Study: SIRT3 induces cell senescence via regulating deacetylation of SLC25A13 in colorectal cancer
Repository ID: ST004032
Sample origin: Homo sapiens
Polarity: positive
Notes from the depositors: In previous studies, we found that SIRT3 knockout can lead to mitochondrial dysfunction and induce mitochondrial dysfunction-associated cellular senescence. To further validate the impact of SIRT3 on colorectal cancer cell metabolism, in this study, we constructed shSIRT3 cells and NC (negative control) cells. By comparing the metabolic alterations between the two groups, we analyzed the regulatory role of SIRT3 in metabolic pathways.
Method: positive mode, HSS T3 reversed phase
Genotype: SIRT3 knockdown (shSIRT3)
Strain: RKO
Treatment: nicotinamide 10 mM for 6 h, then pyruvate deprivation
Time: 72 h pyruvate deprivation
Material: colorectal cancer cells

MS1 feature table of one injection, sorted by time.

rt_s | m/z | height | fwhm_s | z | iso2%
733 | 714.537 | 4.2e5 | 15 | - | -
733 | 709.544 | 4.0e5 | 9 | - | -
734 | 333.277 | 5.8e6 | 6 | 1 | -
734 | 806.564 | 5.4e6 | 39 | 1 | -
734 | 768.547 | 4.3e6 | 23 | 1 | -
734 | 678.503 | 4.1e6 | 42 | 1 | -
734 | 81.394 | 3.3e6 | 37 | - | -
734 | 792.584 | 2.8e6 | 42 | - | -
734 | 219.189 | 2.2e6 | 4 | - | -
734 | 81.170 | 2.0e6 | 37 | - | -
734 | 692.554 | 1.9e6 | 44 | - | -
734 | 207.016 | 1.4e6 | 14 | - | -
734 | 425.371 | 1.4e6 | 5 | 1 | -
734 | 78.279 | 1.4e6 | 44 | - | -
734 | 773.583 | 9.7e5 | 15 | - | -
734 | 81.618 | 9.3e5 | 7 | - | -
734 | 820.615 | 8.7e5 | 23 | 1 | -
734 | 773.619 | 7.5e5 | 14 | - | -
734 | 540.444 | 7.0e5 | 10 | - | -
734 | 166.085 | 7.0e5 | 20 | - | -
734 | 700.523 | 6.9e5 | 6 | - | -
734 | 254.246 | 6.9e5 | 8 | - | -
734 | 501.374 | 6.8e5 | 24 | - | -
734 | 369.325 | 6.4e5 | 17 | - | -
734 | 727.538 | 5.8e5 | 13 | - | -
734 | 816.642 | 5.5e5 | 12 | - | -
734 | 81.616 | 4.3e5 | 34 | - | -
734 | 842.658 | 4.1e5 | 7 | - | -
734 | 748.522 | 3.8e6 | 21 | 1 | -
734 | 131.533 | 2.9e6 | 15 | - | -
734 | 84.620 | 2.7e6 | 37 | - | -
734 | 279.230 | 2.6e6 | 4 | - | -
734 | 752.553 | 2.4e6 | 19 | 1 | 14
734 | 794.599 | 2.4e6 | 37 | - | -
734 | 716.554 | 2.3e6 | 30 | 1 | -
734 | 612.347 | 2.2e6 | 5 | - | -
734 | 242.153 | 2.1e6 | 4 | - | -
734 | 136.021 | 1.6e6 | 31 | - | -
734 | 748.576 | 1.6e6 | 15 | 1 | -
734 | 776.578 | 1.5e6 | 43 | 1 | -
734 | 81.505 | 1.5e6 | 36 | - | -
734 | 270.278 | 1.4e6 | 7 | - | -
734 | 87.510 | 1.3e6 | 22 | - | -
734 | 324.324 | 1.2e6 | 9 | - | -
734 | 771.604 | 1.2e6 | 20 | - | -
734 | 512.501 | 1.1e6 | 4 | - | -
734 | 818.600 | 9.9e5 | 14 | - | -
734 | 81.281 | 8.3e5 | 22 | - | -
734 | 764.518 | 7.4e5 | 19 | 1 | -
734 | 81.504 | 7.2e5 | 45 | - | -
734 | 689.555 | 6.5e5 | 47 | - | -
734 | 775.540 | 6.5e5 | 15 | - | -
734 | 452.392 | 6.3e5 | 6 | - | -
734 | 457.347 | 6.2e5 | 7 | - | -
734 | 772.072 | 6.1e5 | 19 | - | -
734 | 84.731 | 6.0e5 | 17 | - | -
734 | 84.060 | 5.9e5 | 15 | - | -
734 | 78.391 | 5.6e5 | 40 | - | -
734 | 82.727 | 5.5e5 | 14 | - | -
734 | 161.132 | 5.5e5 | 20 | - | -
734 | 78.503 | 5.1e5 | 24 | - | -
734 | 79.836 | 5.1e5 | 9 | - | -
734 | 78.285 | 4.1e5 | 6 | - | -
734 | 739.505 | 3.7e5 | 12 | - | -
735 | 728.518 | 6.0e6 | 44 | 1 | -
735 | 345.263 | 4.7e6 | 30 | - | -
735 | 750.537 | 4.6e6 | 21 | - | -
735 | 174.127 | 3.6e6 | 3 | - | -
735 | 836.539 | 3.0e6 | 15 | - | -
735 | 832.580 | 2.6e6 | 22 | 1 | -
735 | 740.517 | 2.1e6 | 26 | 1 | -
735 | 702.535 | 1.5e6 | 19 | - | -
735 | 728.553 | 1.4e6 | 12 | 1 | -
735 | 760.638 | 1.1e6 | 29 | - | -
735 | 732.578 | 1.1e6 | 39 | 1 | -
735 | 794.562 | 1.1e6 | 24 | - | -
735 | 813.615 | 1.1e6 | 21 | - | -
735 | 760.652 | 1.0e6 | 37 | - | -
735 | 775.599 | 9.5e5 | 14 | - | -
735 | 84.396 | 7.3e5 | 34 | - | -
735 | 715.505 | 7.2e5 | 12 | - | -
735 | 510.389 | 7.2e5 | 13 | - | -
735 | 722.506 | 6.8e5 | 16 | 1 | -
735 | 793.552 | 6.1e5 | 15 | - | -
735 | 366.298 | 6.0e5 | 5 | - | -
735 | 712.486 | 5.7e5 | 12 | - | -
735 | 736.486 | 5.0e5 | 15 | - | -
735 | 413.321 | 5.0e5 | 6 | - | -
735 | 798.594 | 4.7e5 | 21 | - | -
735 | 81.280 | 4.6e5 | 23 | - | -
735 | 140.027 | 4.1e5 | 14 | - | -
735 | 813.542 | 4.1e5 | 6 | - | -
735 | 757.049 | 4.0e5 | 9 | - | -
735 | 534.352 | 3.9e5 | 8 | - | -
735 | 176.142 | 3.7e5 | 18 | - | -
736 | 834.595 | 2.5e6 | 25 | 1 | -
736 | 344.287 | 1.9e6 | 16 | - | -
736 | 346.256 | 1.3e6 | 13 | - | -
736 | 571.356 | 1.3e6 | 9 | - | -
736 | 303.230 | 1.3e6 | 6 | - | -
736 | 338.775 | 1.0e6 | 10 | - | -
736 | 538.517 | 7.8e5 | 3 | - | -
736 | 272.220 | 7.3e5 | 5 | - | -
736 | 674.508 | 6.7e5 | 19 | 1 | -
736 | 462.295 | 6.3e5 | 5 | - | -
736 | 256.226 | 5.5e5 | 4 | - | -
736 | 706.571 | 5.4e5 | 12 | - | -
736 | 121.101 | 4.1e5 | 19 | - | -
736 | 414.428 | 3.8e5 | 5 | - | -
737 | 341.242 | 2.2e6 | 3 | - | -
737 | 296.257 | 2.0e6 | 7 | - | -
737 | 352.319 | 1.5e6 | 5 | - | -
737 | 522.353 | 8.2e5 | 8 | - | -
737 | 778.570 | 7.0e5 | 16 | - | -
737 | 408.366 | 6.3e5 | 7 | - | -
737 | 642.358 | 4.8e5 | 3 | - | -
737 | 662.472 | 4.3e5 | 21 | - | -
737 | 79.841 | 3.7e5 | 6 | - | -
737 | 120.065 | 3.6e5 | 15 | - | -
738 | 175.122 | 3.4e6 | 83 | 1 | -
738 | 161.106 | 3.1e6 | 82 | - | -
738 | 242.246 | 2.2e6 | 8 | - | -
738 | 772.579 | 1.9e6 | 22 | - | -
738 | 726.534 | 1.2e6 | 15 | - | -
738 | 795.604 | 1.2e6 | 21 | 1 | -
738 | 192.083 | 1.2e6 | 4 | - | -
738 | 747.603 | 1.1e6 | 22 | - | -
738 | 774.535 | 9.7e5 | 22 | - | -
738 | 312.324 | 7.3e5 | 7 | - | -
738 | 81.070 | 7.1e5 | 6 | - | -
738 | 125.083 | 6.5e5 | 22 | - | -
738 | 789.543 | 5.6e5 | 18 | - | -
738 | 819.603 | 5.3e5 | 22 | - | -
738 | 105.070 | 4.1e5 | 7 | - | -
739 | 570.352 | 4.5e6 | 9 | - | -
739 | 244.226 | 3.4e6 | 3 | - | -
739 | 125.090 | 3.3e6 | 31 | - | -
739 | 793.588 | 1.7e6 | 23 | - | -
739 | 271.225 | 1.2e6 | 5 | - | -
739 | 743.537 | 1.1e6 | 18 | - | -
739 | 330.271 | 6.2e5 | 18 | - | -
739 | 762.502 | 4.4e5 | 12 | - | -
739 | 680.509 | 4.1e5 | 8 | - | -
740 | 144.981 | 2.6e6 | 19 | - | -
740 | 385.267 | 2.2e6 | 4 | - | -
740 | 209.152 | 1.5e6 | 7 | - | -
740 | 208.168 | 8.7e5 | 5 | - | -
740 | 181.158 | 7.5e5 | 3 | - | -
740 | 175.147 | 7.2e5 | 13 | - | -
740 | 173.132 | 7.1e5 | 6 | - | -
740 | 163.147 | 6.2e5 | 5 | - | -
740 | 790.533 | 6.0e5 | 23 | - | -
740 | 837.614 | 5.8e5 | 9 | - | -
740 | 211.168 | 5.6e5 | 7 | - | -
740 | 214.179 | 4.1e5 | 3 | - | -
740 | 771.064 | 3.7e5 | 10 | - | -
740 | 235.168 | 2.9e6 | 3 | - | -
740 | 546.352 | 2.1e6 | 10 | 1 | -
740 | 198.184 | 1.2e6 | 6 | - | -
740 | 198.127 | 7.2e5 | 5 | - | -
740 | 172.169 | 6.8e5 | 3 | - | -
740 | 193.158 | 5.8e5 | 5 | - | -
740 | 191.142 | 4.6e5 | 5 | - | -
740 | 256.262 | 4.3e5 | 11 | - | -
740 | 162.110 | 4.1e5 | 10 | - | -
741 | 372.345 | 4.2e6 | 3 | - | -
741 | 255.230 | 3.5e6 | 3 | - | -
741 | 300.288 | 3.1e6 | 9 | - | -
741 | 270.184 | 2.6e6 | 3 | - | -
741 | 96.842 | 1.6e6 | 14 | - | -
741 | 237.220 | 1.2e6 | 5 | - | -
741 | 345.183 | 8.7e5 | 3 | - | -
741 | 104.070 | 3.9e5 | 9 | - | -
742 | 612.347 | 3.1e6 | 5 | 1 | -
742 | 302.213 | 6.3e5 | 8 | - | -
743 | 284.293 | 2.1e6 | 6 | 1 | -
743 | 128.106 | 6.7e5 | 23 | - | -
743 | 245.173 | 6.2e5 | 5 | - | -
743 | 276.267 | 5.6e5 | 56 | - | -
743 | 510.343 | 4.7e5 | 15 | - | -
743 | 313.272 | 3.9e5 | 8 | - | -
744 | 776.548 | 5.9e5 | 21 | 1 | -
744 | 545.400 | 4.6e5 | 5 | - | -
744 | 570.335 | 4.5e5 | 4 | - | -
744 | 281.246 | 4.0e5 | 10 | - | -
745 | 283.281 | 2.2e6 | 9 | - | -
745 | 332.293 | 6.7e5 | 7 | - | -
745 | 457.347 | 6.3e5 | 7 | - | -
745 | 322.271 | 5.4e5 | 9 | - | -
745 | 84.060 | 4.6e5 | 10 | - | -
745 | 305.246 | 3.8e5 | 4 | - | -
746 | 339.287 | 2.1e6 | 8 | 1 | -
746 | 320.254 | 1.7e6 | 5 | 1 | -
746 | 625.389 | 1.1e6 | 3 | - | -
746 | 502.288 | 1.0e6 | 10 | 1 | -
746 | 620.433 | 9.7e5 | 3 | - | -
746 | 476.272 | 4.9e5 | 9 | - | -
746 | 299.256 | 4.5e5 | 8 | - | -
746 | 730.560 | 4.1e5 | 10 | - | -
746 | 761.655 | 4.0e5 | 7 | - | -
747 | 421.230 | 5.6e6 | 3 | - | -
747 | 258.241 | 2.0e6 | 7 | - | -
747 | 444.306 | 1.2e6 | 3 | - | -
747 | 352.229 | 5.4e5 | 3 | - | -
747 | 531.324 | 5.1e5 | 5 | - | -
747 | 370.329 | 2.2e6 | 9 | 1 | -
747 | 328.319 | 1.4e6 | 6 | 1 | -
748 | 383.202 | 2.0e6 | 3 | - | -
748 | 493.311 | 7.4e5 | 3 | - | -
748 | 359.292 | 7.4e5 | 3 | - | -
749 | 394.327 | 1.2e6 | 3 | - | -
749 | 354.334 | 9.6e5 | 4 | - | -
749 | 420.312 | 8.3e5 | 6 | - | -
749 | 286.236 | 7.4e5 | 3 | - | -
749 | 352.319 | 6.6e5 | 9 | - | -
749 | 392.311 | 5.6e5 | 7 | - | -
749 | 138.102 | 4.9e5 | 5 | - | -
750 | 413.263 | 8.3e5 | 6 | - | -
750 | 147.097 | 5.2e5 | 8 | - | -
751 | 294.150 | 4.7e6 | 3 | - | -
751 | 121.028 | 2.5e6 | 3 | - | -
751 | 272.257 | 1.6e6 | 6 | 1 | -
751 | 301.139 | 1.4e6 | 3 | - | -
751 | 308.293 | 8.5e5 | 9 | - | -
752 | 265.251 | 1.3e6 | 3 | - | -
753 | 283.261 | 3.9e6 | 4 | 1 | -
753 | 766.568 | 3.2e6 | 6 | 1 | -
753 | 384.345 | 1.9e6 | 8 | 1 | -
753 | 96.842 | 1.2e6 | 10 | - | -
753 | 224.127 | 9.9e5 | 14 | - | -
753 | 324.288 | 7.7e5 | 3 | - | -
753 | 691.541 | 7.1e5 | 5 | - | -
753 | 383.328 | 6.6e5 | 9 | 1 | -
753 | 347.259 | 3.5e5 | 5 | - | -
754 | 778.532 | 4.3e6 | 7 | 1 | -
754 | 518.319 | 4.2e6 | 4 | 1 | -
754 | 804.548 | 2.5e6 | 8 | 1 | -
754 | 740.552 | 2.3e6 | 6 | 1 | -
754 | 725.553 | 2.3e6 | 5 | 1 | -
754 | 798.534 | 2.0e6 | 5 | 1 | -
754 | 530.319 | 1.7e6 | 6 | 1 | -
754 | 86.951 | 1.3e6 | 6 | - | -
754 | 830.562 | 1.3e6 | 6 | 1 | -
754 | 770.504 | 1.3e6 | 6 | - | -
754 | 802.530 | 1.2e6 | 5 | 1 | -
754 | 723.536 | 1.2e6 | 4 | - | -
754 | 700.485 | 1.1e6 | 5 | 1 | -
754 | 828.546 | 1.1e6 | 7 | 1 | -
754 | 776.517 | 9.5e5 | 5 | 1 | -
754 | 697.521 | 7.6e5 | 5 | - | -
754 | 814.567 | 7.3e5 | 4 | - | -
754 | 83.836 | 7.1e5 | 6 | - | -
754 | 86.949 | 6.7e5 | 6 | - | -
754 | 714.536 | 6.3e5 | 5 | - | -
754 | 816.583 | 6.1e5 | 5 | 1 | -
754 | 87.062 | 5.9e5 | 5 | - | -
754 | 854.563 | 5.8e5 | 8 | 1 | -
754 | 89.841 | 5.5e5 | 6 | - | -
754 | 280.262 | 5.3e5 | 5 | - | -
754 | 86.727 | 4.5e5 | 4 | - | -
754 | 406.327 | 4.3e5 | 7 | - | -
754 | 83.612 | 4.2e5 | 5 | - | -
754 | 800.513 | 3.8e5 | 6 | - | -
754 | 826.529 | 3.7e5 | 5 | 1 | -
754 | 83.835 | 3.7e5 | 5 | - | -
754 | 80.722 | 3.7e5 | 3 | - | -
754 | 84.731 | 3.6e5 | 11 | - | -
754 | 750.499 | 1.0e6 | 6 | 1 | -
754 | 698.469 | 9.6e5 | 5 | - | -
754 | 724.484 | 9.3e5 | 6 | 1 | -
754 | 340.283 | 7.9e5 | 5 | - | -
754 | 790.567 | 6.3e5 | 9 | - | -
754 | 738.536 | 5.9e5 | 5 | - | -
754 | 856.576 | 4.3e5 | 7 | - | -
754 | 825.554 | 3.8e5 | 4 | - | -
755 | 742.474 | 5.3e5 | 7 | - | -
756 | 338.209 | 1.3e6 | 3 | - | -
756 | 134.096 | 1.1e6 | 4 | - | -
756 | 227.155 | 8.3e5 | 5 | - | -
756 | 478.459 | 5.0e5 | 26 | - | -
756 | 254.246 | 4.5e5 | 4 | - | -
757 | 298.272 | 3.4e6 | 5 | - | -
757 | 214.215 | 1.3e6 | 4 | - | -
757 | 96.841 | 8.9e5 | 11 | - | -
757 | 296.257 | 5.1e5 | 4 | - | -
758 | 466.327 | 8.0e5 | 36 | - | -
758 | 302.213 | 6.1e5 | 7 | - | -
758 | 370.329 | 5.0e5 | 4 | - | -
759 | 83.061 | 6.0e6 | 39 | - | -
759 | 315.172 | 1.9e6 | 4 | - | -
759 | 174.127 | 9.4e5 | 4 | - | -
759 | 279.250 | 4.3e5 | 12 | - | -
759 | 299.257 | 4.2e5 | 4 | - | -
760 | 311.304 | 2.1e6 | 7 | 1 | -
760 | 401.339 | 3.9e5 | 6 | - | -
761 | 82.053 | 3.7e5 | 6 | - | -
762 | 110.521 | 5.8e6 | 4 | - | -
762 | 89.507 | 5.6e6 | 4 | - | -
762 | 109.022 | 4.4e6 | 4 | - | -
762 | 130.533 | 2.3e6 | 4 | - | -
762 | 425.212 | 1.8e6 | 4 | - | -
762 | 169.976 | 1.4e6 | 4 | - | -
762 | 196.016 | 1.4e6 | 4 | - | -
762 | 113.963 | 1.3e6 | 4 | - | -
762 | 163.990 | 1.3e6 | 3 | - | -
762 | 224.010 | 1.2e6 | 4 | - | -
762 | 374.301 | 1.0e6 | 5 | - | -
762 | 407.753 | 1.0e6 | 5 | 2 | -
762 | 110.520 | 9.2e5 | 4 | - | -
762 | 110.518 | 9.0e5 | 5 | - | -
762 | 269.257 | 7.2e5 | 4 | - | -
762 | 368.314 | 5.7e5 | 5 | - | -
762 | 757.050 | 5.7e5 | 6 | - | -
762 | 393.738 | 5.6e5 | 5 | - | -
762 | 147.085 | 5.4e5 | 18 | - | -
762 | 739.506 | 4.2e5 | 8 | - | -
762 | 141.983 | 4.0e5 | 19 | - | -
762 | 184.985 | 4.0e5 | 4 | - | -
762 | 90.977 | 2.8e6 | 4 | - | -
762 | 798.535 | 2.8e6 | 6 | 1 | 17
762 | 223.987 | 2.3e6 | 6 | - | -
762 | 138.995 | 2.1e6 | 4 | - | -
762 | 132.076 | 1.6e6 | 6 | - | -
762 | 725.553 | 1.2e6 | 6 | 1 | -
762 | 783.064 | 1.2e6 | 4 | 1 | -
762 | 795.568 | 1.1e6 | 6 | 2 | -
762 | 139.987 | 1.0e6 | 10 | - | -
762 | 348.288 | 9.3e5 | 4 | - | -
762 | 141.958 | 8.8e5 | 3 | - | -
762 | 746.505 | 8.7e5 | 4 | - | -
762 | 137.070 | 7.9e5 | 6 | - | -
762 | 390.295 | 7.5e5 | 4 | - | -
762 | 152.994 | 7.2e5 | 3 | - | -
762 | 768.040 | 6.7e5 | 6 | - | -
762 | 294.150 | 6.3e5 | 4 | - | -
762 | 781.048 | 5.2e5 | 7 | - | -
762 | 327.249 | 4.9e5 | 13 | - | -
762 | 75.100 | 4.7e5 | 17 | - | -
762 | 221.011 | 4.7e5 | 4 | - | -
762 | 755.033 | 4.4e5 | 8 | 1 | -
762 | 876.566 | 4.3e5 | 3 | - | -
762 | 406.745 | 4.2e5 | 3 | - | -
762 | 301.139 | 4.1e5 | 6 | - | -
762 | 788.515 | 4.1e5 | 7 | - | -
762 | 314.303 | 4.0e5 | 11 | - | -
762 | 79.990 | 4.0e5 | 6 | - | -
762 | 170.984 | 3.9e5 | 3 | - | -
762 | 476.272 | 3.7e5 | 4 | - | -
762 | 754.025 | 3.6e5 | 4 | - | -
762 | 809.079 | 3.6e5 | 4 | - | -
763 | 767.536 | 1.9e6 | 7 | - | -
763 | 770.505 | 1.6e6 | 6 | 1 | -
763 | 340.355 | 1.3e6 | 9 | 1 | -
763 | 824.552 | 1.3e6 | 6 | 1 | -
763 | 771.569 | 1.2e6 | 6 | - | -
763 | 768.490 | 1.0e6 | 4 | 1 | -
763 | 772.520 | 9.3e5 | 6 | 1 | -
763 | 850.549 | 9.1e5 | 4 | - | -
763 | 796.520 | 9.0e5 | 6 | 1 | -
763 | 769.048 | 8.0e5 | 4 | 1 | -
763 | 782.056 | 7.5e5 | 6 | - | -
763 | 116.070 | 6.8e5 | 23 | - | -
763 | 274.272 | 6.1e5 | 9 | - | -
763 | 742.474 | 5.6e5 | 5 | 1 | -
763 | 772.073 | 5.5e5 | 6 | - | -
763 | 152.056 | 5.2e5 | 7 | - | -
763 | 758.058 | 5.2e5 | 6 | - | -
763 | 785.081 | 5.1e5 | 6 | - | -
763 | 856.576 | 4.8e5 | 5 | - | -
763 | 90.091 | 4.1e5 | 29 | - | -
764 | 771.064 | 5.8e5 | 7 | - | -
764 | 507.327 | 4.4e5 | 4 | - | -
764 | 536.501 | 3.9e5 | 5 | - | -
765 | 162.127 | 8.7e5 | 70 | - | -
765 | 383.328 | 8.2e5 | 6 | 1 | -
765 | 463.300 | 4.3e5 | 4 | - | -
766 | 324.288 | 2.5e6 | 5 | 1 | -
766 | 278.246 | 2.3e6 | 12 | - | -
766 | 214.158 | 1.3e6 | 4 | - | -
767 | 125.090 | 4.2e6 | 6 | - | -
768 | 403.282 | 1.8e6 | 4 | - | -
768 | 240.173 | 7.0e5 | 5 | - | -
768 | 339.335 | 4.8e5 | 7 | - | -
769 | 329.268 | 1.4e6 | 6 | - | -
769 | 350.303 | 8.1e5 | 6 | - | -
769 | 298.215 | 4.0e5 | 5 | - | -
769 | 124.082 | 3.7e5 | 10 | - | -
769 | 311.256 | 3.6e5 | 5 | - | -
770 | 254.246 | 5.1e5 | 6 | - | -
771 | 200.200 | 1.6e6 | 8 | - | -
771 | 379.282 | 8.9e5 | 4 | - | -
771 | 360.251 | 4.7e5 | 4 | - | -
772 | 109.084 | 7.6e5 | 65 | - | -
773 | 326.340 | 3.2e6 | 8 | 1 | -
774 | 294.096 | 9.6e5 | 5 | - | -
774 | 326.303 | 8.1e5 | 9 | - | -
774 | 325.319 | 7.1e5 | 6 | 1 | -
774 | 124.083 | 4.3e5 | 21 | - | -
775 | 137.115 | 8.4e5 | 66 | - | -
775 | 148.111 | 7.4e5 | 72 | - | -
